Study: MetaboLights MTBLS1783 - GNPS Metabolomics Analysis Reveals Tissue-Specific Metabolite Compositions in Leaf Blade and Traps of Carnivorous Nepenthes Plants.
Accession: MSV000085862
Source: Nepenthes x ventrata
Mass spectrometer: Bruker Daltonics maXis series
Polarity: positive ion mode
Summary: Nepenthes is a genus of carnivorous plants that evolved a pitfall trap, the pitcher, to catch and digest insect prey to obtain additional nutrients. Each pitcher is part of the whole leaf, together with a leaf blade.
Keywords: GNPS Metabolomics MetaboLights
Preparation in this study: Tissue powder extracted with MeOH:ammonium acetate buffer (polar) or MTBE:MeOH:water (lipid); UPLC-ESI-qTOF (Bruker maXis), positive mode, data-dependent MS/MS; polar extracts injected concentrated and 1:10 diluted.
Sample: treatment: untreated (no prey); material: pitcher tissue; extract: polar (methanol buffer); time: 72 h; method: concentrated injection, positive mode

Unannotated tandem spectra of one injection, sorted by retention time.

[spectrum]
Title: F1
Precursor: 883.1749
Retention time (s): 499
Product m/z  relative abundance
123.0429  531
151.0381  177
153.0168  1000
154.0203  231
247.0643  323
271.0599  778
272.0639  173
272.8683  99
281.0432  91
287.0543  218
295.0605  99
299.0497  125
311.0515  89
331.0452  315
393.0943  148
417.0989  182
441.0847  482
543.1245  93

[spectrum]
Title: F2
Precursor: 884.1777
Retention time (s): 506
Product m/z  relative abundance
123.0426  386
153.0177  1000
163.0386  96
242.7980  56
247.0613  165
271.0598  281
272.0632  164
286.0797  56
295.0606  109
296.0555  57
331.0423  65
409.0930  72
421.1176  50
441.0822  225
442.0800  102
466.0850  49
563.1230  56
884.1776  50

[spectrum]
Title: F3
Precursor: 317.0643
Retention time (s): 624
Product m/z  relative abundance
78.0096  107
81.0317  149
111.0110  172
133.0623  117
137.0250  206
142.0350  162
161.0579  125
169.0758  104
171.9199  104
187.0686  128
189.0533  123
213.0531  219
217.0473  243
245.0458  157
273.0452  115
301.0347  402
302.0431  232
317.0671  1000

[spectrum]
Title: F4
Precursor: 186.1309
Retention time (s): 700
Product m/z  relative abundance
61.0112  1000
75.0270  219
79.0210  603
80.0205  72
87.9360  72
90.9485  106
95.0152  111
97.0298  214
99.0596  89
101.0550  139
117.9798  114
127.0928  106
129.9105  64
142.9646  122
154.9646  117
181.1254  97
181.9502  128
182.1254  86

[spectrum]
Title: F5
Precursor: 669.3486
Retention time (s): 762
Product m/z  relative abundance
73.9330  79
98.1082  91
105.0439  66
123.1146  59
135.0461  108
135.1180  59
163.0378  1000
164.0444  76
253.2115  66
267.1134  62
271.2241  55
325.0945  83
327.2549  242
328.2581  62
447.7461  42

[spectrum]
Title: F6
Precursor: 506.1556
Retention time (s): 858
Product m/z  relative abundance
129.0918  117
171.9894  114
196.0739  109
210.0893  96
274.8021  58
311.9672  114
327.0992  71
329.0829  114
329.3041  51
339.9457  63
343.0929  391
344.1012  1000
345.1044  94
346.1086  102
362.0325  127
487.3134  84

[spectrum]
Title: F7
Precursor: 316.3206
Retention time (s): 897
Product m/z  relative abundance
57.0675  172
69.0686  82
70.0631  94
71.0862  208
88.0787  116
102.0921  92
151.1123  131
172.9951  63
233.0755  73
298.3296  61
316.3224  1000

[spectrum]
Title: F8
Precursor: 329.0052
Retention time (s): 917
Product m/z  relative abundance
80.9739  76
89.0601  104
98.9850  1000
99.9874  90
130.0747  97
174.9915  149
176.9878  47
179.9142  116
228.8624  68

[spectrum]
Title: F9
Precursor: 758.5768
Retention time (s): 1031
Product m/z  relative abundance
86.0959  114
124.9985  70
125.0105  88
153.0159  58
184.0726  1000
185.0743  73
379.7278  61
457.0099  36
758.5660  132

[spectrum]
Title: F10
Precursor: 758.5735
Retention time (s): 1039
Product m/z  relative abundance
86.0971  33
93.0154  45
125.0011  28
131.9500  43
184.0722  1000
185.0788  109
347.1931  29
575.5018  27
735.8479  32
758.5681  110

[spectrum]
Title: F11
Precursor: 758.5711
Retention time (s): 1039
Product m/z  relative abundance
61.0099  36
184.0730  1000
185.0760  106
186.1255  36
476.3059  36
758.5701  174

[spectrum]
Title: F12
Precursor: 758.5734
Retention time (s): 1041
Product m/z  relative abundance
86.0947  71
133.1053  43
140.0686  44
184.0734  1000
184.1180  68
185.0752  126
242.0000  27
347.0608  23
496.8087  33
594.7287  48
694.7869  36
758.5745  145

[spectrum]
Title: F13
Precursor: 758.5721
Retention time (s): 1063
Product m/z  relative abundance
131.0972  44
166.0676  62
184.0727  1000
185.0793  192
395.0167  47
469.1973  33
568.3768  33
758.5696  121

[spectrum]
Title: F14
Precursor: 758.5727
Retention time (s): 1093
Product m/z  relative abundance
62.9553  31
86.0974  46
124.9978  43
153.0153  44
184.0474  38
184.0727  1000
185.0737  23
187.0599  22
694.0439  22
724.3552  29
758.5725  147

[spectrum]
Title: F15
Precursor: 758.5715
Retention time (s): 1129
Product m/z  relative abundance
86.0976  33
98.9851  27
104.1062  37
125.0006  81
166.0596  40
184.0738  1000
185.0769  149
310.2444  35
312.0675  41
401.1028  23
504.3829  25
630.5911  23
740.7195  21
758.5803  189

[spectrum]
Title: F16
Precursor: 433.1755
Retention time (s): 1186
Product m/z  relative abundance
113.1177  108
118.8953  127
119.0844  1000
121.0615  114
151.9997  54
165.0861  125
353.7380  84
362.0276  149

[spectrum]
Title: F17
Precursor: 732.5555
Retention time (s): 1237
Product m/z  relative abundance
72.0427  60
125.0085  66
163.0370  46
184.0738  1000
185.1152  102
186.1004  47
229.0685  36
311.2497  44
389.9127  63
732.5448  126

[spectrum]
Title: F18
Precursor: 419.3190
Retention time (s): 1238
Product m/z  relative abundance
57.0775  79
71.0875  269
85.1004  101
118.9813  73
141.0236  57
149.0227  1000
150.0261  114
163.1159  60
175.0141  122
197.9870  117
239.0369  92
297.2560  71
298.0416  79
303.7916  62
312.0247  65
378.4388  54
380.8353  62

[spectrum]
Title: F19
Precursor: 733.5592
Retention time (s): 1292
Product m/z  relative abundance
86.0953  126
98.9999  44
104.1097  92
124.9980  82
184.0742  1000
185.0776  197
186.0747  60
222.8412  68
237.1528  40
332.0769  46
339.1886  88
733.5576  169

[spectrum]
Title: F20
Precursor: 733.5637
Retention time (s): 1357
Product m/z  relative abundance
50.9524  37
56.0265  27
86.0966  126
125.0019  68
143.0171  41
165.0839  26
184.0727  1000
184.1336  29
185.0765  47
476.3214  25
733.5558  120

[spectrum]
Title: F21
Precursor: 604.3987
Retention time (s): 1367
Product m/z  relative abundance
137.0760  47
138.0611  65
160.0782  49
175.0726  62
177.0578  78
215.0397  56
232.0201  40
265.1100  58
322.1068  1000
323.1134  95
329.1167  58
336.1144  55
410.3547  69
457.0887  85
482.2550  98
586.3947  51
587.3857  71
604.3994  982

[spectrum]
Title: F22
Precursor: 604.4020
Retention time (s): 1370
Product m/z  relative abundance
137.0586  204
151.0565  75
178.0962  77
204.1112  79
275.1800  71
310.1057  69
321.1030  116
322.1063  1000
322.1764  155
323.1079  328
419.9590  77
547.2295  69
550.9852  82
575.2458  77
587.5750  79
601.5087  90
602.3704  90
604.3969  863

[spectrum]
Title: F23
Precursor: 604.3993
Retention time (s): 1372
Product m/z  relative abundance
84.9293  74
95.0842  68
122.0609  72
150.0558  158
153.0739  72
155.1025  62
183.1089  66
231.0161  70
321.1027  84
322.1078  1000
323.1119  162
324.1200  76
456.5472  76
501.2204  64
519.2401  86
547.2353  218
586.3760  105
604.4027  627

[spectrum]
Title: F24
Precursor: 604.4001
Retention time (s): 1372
Product m/z  relative abundance
81.0677  100
144.0565  114
150.0547  85
173.0591  91
185.0853  85
187.9644  81
198.0569  81
252.9350  87
322.1053  733
323.1151  165
324.1255  78
332.2012  78
335.2553  102
462.2166  95
508.3795  93
547.2297  106
586.3872  78
604.3992  1000

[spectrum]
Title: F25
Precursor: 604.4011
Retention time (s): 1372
Product m/z  relative abundance
95.0848  100
115.0550  85
137.0607  85
147.0438  83
150.0568  83
151.0394  119
159.0697  76
183.1023  77
187.0592  89
188.0734  91
322.1058  854
323.1105  175
387.3228  85
433.1989  83
474.2038  83
487.2188  104
533.2187  94
604.4009  1000

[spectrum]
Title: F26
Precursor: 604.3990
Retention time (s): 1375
Product m/z  relative abundance
137.0784  99
175.0719  78
188.0680  128
227.1274  73
293.0016  80
322.1078  1000
323.1105  178
331.1786  75
433.2063  140
446.2185  141
447.2170  86
473.2008  155
501.2210  80
519.2336  159
519.2820  86
547.2333  614
579.2629  161
604.3962  835

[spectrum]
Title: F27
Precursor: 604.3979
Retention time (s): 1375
Product m/z  relative abundance
93.0712  107
126.0542  105
150.0513  133
161.0782  126
173.0584  141
322.1075  936
323.1144  186
403.1951  122
419.2244  150
446.2037  263
473.1904  137
475.2180  161
518.2297  109
519.2437  364
547.2327  300
579.2512  246
586.3979  156
604.4014  1000

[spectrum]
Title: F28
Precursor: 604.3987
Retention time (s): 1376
Product m/z  relative abundance
137.0595  169
150.0563  151
165.0010  98
310.1111  77
322.1081  1000
323.1132  140
447.2190  74
473.2029  77
474.2056  91
475.2132  108
475.2503  91
491.2440  125
519.2419  383
547.2321  371
548.2427  106
579.2573  151
586.3947  95
604.3984  683

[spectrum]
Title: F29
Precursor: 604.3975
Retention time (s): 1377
Product m/z  relative abundance
187.0770  88
191.0014  88
322.1058  537
323.1112  166
420.2342  90
433.2054  153
446.2036  225
473.1984  279
474.1985  171
475.2181  141
519.2386  427
520.2435  106
532.2012  90
547.2381  724
550.2141  153
563.2366  128
579.2534  416
604.3984  1000

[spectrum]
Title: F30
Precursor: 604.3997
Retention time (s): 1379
Product m/z  relative abundance
152.0815  83
321.6732  86
322.1069  854
323.1175  150
435.1492  81
446.2216  111
447.2189  208
473.1971  157
473.2365  84
474.2047  215
475.2181  263
491.2165  96
501.2267  154
519.2360  722
533.2354  96
547.2328  610
579.2587  390
604.4033  1000

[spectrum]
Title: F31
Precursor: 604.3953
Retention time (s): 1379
Product m/z  relative abundance
188.0689  103
322.1068  715
323.1107  114
446.2108  212
447.2119  163
463.2460  86
473.1943  245
474.2065  313
475.2076  89
491.2117  295
501.2166  98
519.2390  636
529.2266  86
533.2623  119
547.2345  1000
579.2644  397
589.2432  110
604.3973  795

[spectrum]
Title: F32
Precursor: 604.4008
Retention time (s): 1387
Product m/z  relative abundance
55.0522  69
139.0638  80
150.0549  123
151.0585  73
163.0108  95
183.1119  75
245.1387  77
248.0661  69
304.0944  62
311.1126  62
322.1079  1000
323.1173  107
324.1129  65
473.2377  75
475.2459  64
563.6873  97
586.3762  75
604.4016  950

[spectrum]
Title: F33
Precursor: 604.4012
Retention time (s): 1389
Product m/z  relative abundance
84.0877  99
143.0672  129
149.0957  81
150.0592  90
188.0681  115
226.0508  88
263.8105  67
310.1244  76
322.1084  848
323.1060  175
337.2365  83
405.2587  67
447.2127  83
459.1573  81
493.3902  92
512.8427  69
586.3779  111
604.4037  1000

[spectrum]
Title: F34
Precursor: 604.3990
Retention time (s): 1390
Product m/z  relative abundance
137.0621  86
138.0669  70
164.0799  88
166.8257  91
187.0632  158
187.1132  99
261.7578  76
308.0934  66
320.0848  91
322.1064  819
323.1166  126
339.1861  88
432.3359  68
545.5025  66
586.4030  160
587.1855  72
602.3926  68
604.3973  1000

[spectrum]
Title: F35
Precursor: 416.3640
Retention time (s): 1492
Product m/z  relative abundance
57.0704  35
69.0816  31
79.0520  69
80.0626  30
85.1015  31
93.0731  27
95.0850  50
96.0866  36
99.1176  44
123.0806  170
150.0694  37
151.0749  1000
152.0797  84
153.0822  36
154.9879  30
177.0910  77
191.1080  28
416.3654  159

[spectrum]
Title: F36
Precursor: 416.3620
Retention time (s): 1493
Product m/z  relative abundance
69.0332  31
71.0954  31
77.9779  29
79.0531  44
83.0842  35
95.0842  81
119.0841  38
122.0727  35
123.0813  86
145.0988  53
150.0669  135
151.0753  1000
152.0817  86
152.9683  38
177.0911  69
179.1120  31
191.1030  47
416.3631  249

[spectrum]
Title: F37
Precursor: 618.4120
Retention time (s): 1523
Product m/z  relative abundance
336.1225  138
445.1974  41
446.2131  93
447.2180  117
461.1960  45
473.1953  62
474.2033  121
475.2125  131
487.2105  68
491.2059  52
501.2264  70
519.1992  55
533.2548  504
561.2496  1000
562.2537  65
589.2427  42
593.2750  279
618.4145  262

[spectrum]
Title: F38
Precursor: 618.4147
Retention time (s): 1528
Product m/z  relative abundance
336.1216  429
337.1267  89
419.2199  52
445.1990  66
446.2036  122
447.2183  187
461.1989  96
473.1996  78
474.2008  150
475.2126  212
487.2143  121
501.2300  64
505.2209  65
533.2536  685
561.2494  1000
562.2507  61
593.2744  335
618.4156  667

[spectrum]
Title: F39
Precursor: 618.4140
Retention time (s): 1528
Product m/z  relative abundance
164.0681  49
336.1218  484
337.1249  107
445.1972  48
446.2082  120
447.2195  69
473.1945  71
474.2038  115
475.2147  165
487.2108  63
491.2427  66
501.2264  56
505.2173  51
519.2100  57
533.2554  426
561.2492  1000
593.2753  215
618.4164  668

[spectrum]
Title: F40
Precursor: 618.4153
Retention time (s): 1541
Product m/z  relative abundance
81.0708  60
123.1132  70
135.1144  44
137.0616  56
164.0733  53
200.0698  82
308.1259  85
318.1125  48
335.2622  72
336.1230  963
337.1245  159
338.1353  78
339.2926  43
341.3044  45
561.2529  68
593.2769  71
600.4093  114
618.4151  1000

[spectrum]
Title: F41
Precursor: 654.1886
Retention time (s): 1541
Product m/z  relative abundance
122.0792  109
494.1512  775
495.1556  130
496.1447  156
506.1180  190
506.2305  128
520.1313  486
521.1370  384
522.1446  318
523.1363  135
524.1401  114
539.1671  114
594.1730  1000
595.1688  292
596.1674  244
597.1815  126
640.1671  126
654.1870  588

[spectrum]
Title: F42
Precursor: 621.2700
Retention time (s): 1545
Product m/z  relative abundance
336.1213  229
337.1233  179
446.2061  70
447.2148  89
448.2148  66
474.2041  171
475.2144  184
476.2168  112
502.2256  73
533.2582  229
534.2549  244
561.2474  969
562.2509  461
563.2539  96
593.2789  84
594.2811  88
619.4161  267
621.2728  1000

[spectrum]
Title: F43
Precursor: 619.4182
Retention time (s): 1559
Product m/z  relative abundance
79.0545  47
81.0695  67
135.1143  109
175.1493  65
200.0695  141
290.1215  65
319.1221  56
321.0970  49
336.1201  1000
337.1241  261
338.1341  105
533.2570  67
561.2491  105
562.2551  65
600.4017  61
601.4097  72
617.5142  117
619.4147  529

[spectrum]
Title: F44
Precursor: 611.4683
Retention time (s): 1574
Product m/z  relative abundance
73.0484  257
81.0704  231
95.0848  317
107.0854  185
109.1015  190
131.0826  190
133.0995  261
143.0858  155
187.1458  213
197.1288  167
211.1424  194
281.0501  144
285.0081  144
299.0630  144
355.0682  231
356.0775  162
435.3486  352
611.4670  1000

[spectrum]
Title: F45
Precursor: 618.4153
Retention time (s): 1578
Product m/z  relative abundance
67.0557  47
81.0689  33
95.0884  33
97.0622  30
97.1015  57
123.1205  49
145.0271  38
164.0695  58
173.1336  35
177.0565  78
200.0722  99
261.2192  57
308.1262  31
336.1228  728
337.1257  142
338.1359  60
600.4029  78
618.4149  1000

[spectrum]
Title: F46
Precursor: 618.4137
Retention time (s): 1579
Product m/z  relative abundance
95.0848  91
109.0982  57
137.1301  69
161.0601  35
188.0697  58
200.0705  129
280.0958  36
308.1264  46
318.1150  39
335.2575  53
336.1217  829
337.1255  230
338.1310  78
339.2864  38
600.4046  54
601.4144  43
602.4076  35
618.4138  1000

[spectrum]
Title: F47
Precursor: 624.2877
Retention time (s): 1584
Product m/z  relative abundance
89.0588  203
421.2392  476
422.2329  191
423.2480  215
450.2732  264
475.2173  309
475.3906  195
477.2326  195
486.2074  260
504.2561  256
521.2134  215
535.2657  325
545.2535  833
547.2513  191
562.2488  191
565.2769  224
573.2430  626
624.2849  1000

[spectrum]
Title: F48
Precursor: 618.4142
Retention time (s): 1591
Product m/z  relative abundance
71.0862  25
83.0845  29
109.1007  73
123.1166  26
137.0615  32
188.0683  25
200.0725  49
290.1181  28
308.1287  32
318.1074  29
319.1125  27
324.1223  26
336.1228  716
337.1274  191
338.1334  31
600.4141  40
616.5031  38
618.4153  1000

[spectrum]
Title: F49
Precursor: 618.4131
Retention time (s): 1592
Product m/z  relative abundance
81.0689  42
95.0850  33
105.0695  30
137.0593  29
149.1300  27
161.0602  27
164.0690  53
200.0674  72
201.0722  28
318.1130  28
324.1241  36
336.1230  974
337.1258  188
338.1331  29
600.4045  73
601.4139  47
616.5026  43
618.4151  1000

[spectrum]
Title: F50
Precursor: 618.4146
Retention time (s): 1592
Product m/z  relative abundance
81.0693  41
95.0859  52
97.1010  33
123.1169  34
176.0685  30
177.0544  36
200.0715  85
308.1270  46
309.1299  33
318.1143  39
319.1154  34
336.1219  1000
337.1240  180
338.1356  34
600.4047  67
601.4073  56
616.5048  34
618.4161  885

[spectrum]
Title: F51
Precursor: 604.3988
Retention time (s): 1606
Product m/z  relative abundance
69.0711  104
81.0720  86
133.0999  94
134.8832  102
195.0758  112
200.0687  180
212.0674  99
229.1581  117
266.1151  198
310.1120  149
322.1088  974
323.1106  159
409.4684  112
431.1879  99
439.2043  112
467.3775  91
492.2273  104
604.4021  1000

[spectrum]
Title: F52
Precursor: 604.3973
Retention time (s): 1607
Product m/z  relative abundance
45.0414  99
55.0690  113
72.0883  125
160.0475  96
162.0638  85
191.1434  115
199.0550  85
200.0690  172
305.0961  113
322.1074  1000
323.1179  94
383.1455  94
385.7366  101
460.2314  193
505.2717  94
547.2717  125
587.3896  162
604.4021  854

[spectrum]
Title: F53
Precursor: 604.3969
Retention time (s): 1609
Product m/z  relative abundance
133.1057  91
177.1046  77
200.0713  229
214.1854  116
251.0858  81
287.3249  107
291.1221  81
310.1011  75
322.1082  554
323.1103  371
324.1133  85
335.2497  77
415.2395  73
461.2292  73
503.4050  73
559.4095  95
586.4047  91
604.3978  1000

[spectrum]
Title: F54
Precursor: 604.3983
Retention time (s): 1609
Product m/z  relative abundance
121.1011  79
137.0577  61
192.1029  76
199.0672  68
200.0651  130
294.1096  51
294.1385  95
294.1647  65
295.0865  54
305.0853  103
322.1058  971
323.1101  51
324.1270  131
446.2148  87
547.2741  105
557.5074  52
602.5178  51
604.3974  1000

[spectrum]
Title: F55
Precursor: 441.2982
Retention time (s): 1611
Product m/z  relative abundance
57.0698  140
77.0387  113
79.0529  87
86.0597  125
90.9395  92
101.0606  87
135.1129  95
143.1040  135
151.0770  170
161.1310  113
192.1856  95
207.2029  102
239.1502  125
240.1525  95
241.1425  118
285.0979  135
385.2982  121
441.2999  1000

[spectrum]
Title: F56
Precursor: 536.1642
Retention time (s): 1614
Product m/z  relative abundance
73.0478  405
147.0647  260
149.0448  491
167.0535  148
207.0327  120
221.0847  124
281.0503  1000
282.0491  176
282.2774  139
283.0379  139
299.0603  437
300.0629  104
326.9651  110
415.0354  132
503.1095  238
504.1145  129
505.1038  133
521.1324  104

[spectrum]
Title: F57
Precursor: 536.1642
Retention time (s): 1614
Product m/z  relative abundance
73.0468  698
147.0648  821
149.0447  354
167.0562  241
207.0310  181
221.0822  224
281.0508  1000
282.0465  267
282.2797  174
299.0606  768
301.0582  193
326.9663  180
341.0148  185
344.9776  156
415.0368  311
416.0387  169
503.1065  602
519.1432  200

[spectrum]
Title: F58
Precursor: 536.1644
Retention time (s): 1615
Product m/z  relative abundance
73.0468  450
91.0569  190
147.0647  452
149.0446  460
167.0566  129
207.0314  249
221.0836  164
265.0193  184
267.0033  151
281.0498  1000
282.0522  235
282.2852  132
299.0611  440
300.0572  273
326.9636  214
415.0360  192
503.1062  265
504.1002  123

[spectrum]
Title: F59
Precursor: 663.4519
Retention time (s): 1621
Product m/z  relative abundance
57.0741  86
118.0928  82
383.1356  304
383.1857  70
384.1536  227
439.2001  792
440.2109  93
466.6652  72
486.0932  77
494.9659  70
495.2641  1000
495.3245  93
496.2725  295
497.2661  84
551.3332  154
607.3933  136
608.3914  135
663.4534  680

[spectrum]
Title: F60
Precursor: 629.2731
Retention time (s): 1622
Product m/z  relative abundance
73.0445  62
97.0660  55
109.1019  74
133.0856  82
141.0674  59
151.1159  69
164.1118  55
293.2144  82
349.2045  45
357.0881  43
359.0268  45
371.0938  30
372.0987  45
445.2457  32
537.2256  30
568.2349  49
569.2561  48
629.2759  1000
